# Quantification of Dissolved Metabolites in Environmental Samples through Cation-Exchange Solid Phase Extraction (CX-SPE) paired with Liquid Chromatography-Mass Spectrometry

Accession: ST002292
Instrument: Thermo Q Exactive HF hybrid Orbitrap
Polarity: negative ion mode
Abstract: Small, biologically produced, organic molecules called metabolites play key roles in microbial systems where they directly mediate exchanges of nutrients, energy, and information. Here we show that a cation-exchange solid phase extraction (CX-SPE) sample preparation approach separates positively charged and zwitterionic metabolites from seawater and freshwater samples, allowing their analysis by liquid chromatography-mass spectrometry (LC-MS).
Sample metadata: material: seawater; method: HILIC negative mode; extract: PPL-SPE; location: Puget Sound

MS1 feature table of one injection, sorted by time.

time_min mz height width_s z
8.27 194.939 8.8e4 42 -
8.27 367.104 5.3e4 29 -
8.27 471.943 5.2e4 14 -
8.27 95.060 4.7e4 49 -
8.29 195.051 8.3e4 39 -
8.29 212.018 6.3e4 20 -
8.29 117.091 6.2e4 23 -
8.29 310.130 6.0e4 73 -
8.29 257.240 5.6e4 11 -
8.29 473.283 5.2e4 22 -
8.29 337.331 4.8e4 24 -
8.29 560.876 4.5e4 32 -
8.32 174.961 4.5e4 20 -
8.34 355.099 8.7e4 43 -
8.37 110.071 4.0e4 19 -
8.38 312.011 6.4e4 40 -
8.38 164.035 5.8e4 43 -
8.38 207.050 4.5e4 39 -
8.38 170.101 4.0e4 22 -
8.40 313.931 8.0e4 39 -
8.40 147.019 5.1e4 53 -
8.40 74.961 4.0e4 10 -
8.43 94.997 5.2e4 91 -
8.43 105.018 4.9e4 13 -
8.43 337.130 4.9e4 31 -
8.45 122.035 2.3e5 7 -
8.45 174.067 6.1e4 32 -
8.45 235.121 6.1e4 50 -
8.45 115.050 5.9e4 33 -
8.45 79.029 5.8e4 7 -
8.45 94.040 5.4e4 8 -
8.45 211.912 5.2e4 24 -
8.45 221.154 4.0e4 11 -
8.45 237.089 4.0e4 11 -
8.46 339.905 6.7e4 44 -
8.46 229.108 6.1e4 29 -
8.46 212.015 5.8e4 6 -
8.46 212.236 5.0e4 23 -
8.48 116.927 9.8e4 41 -
8.48 61.036 5.5e4 48 -
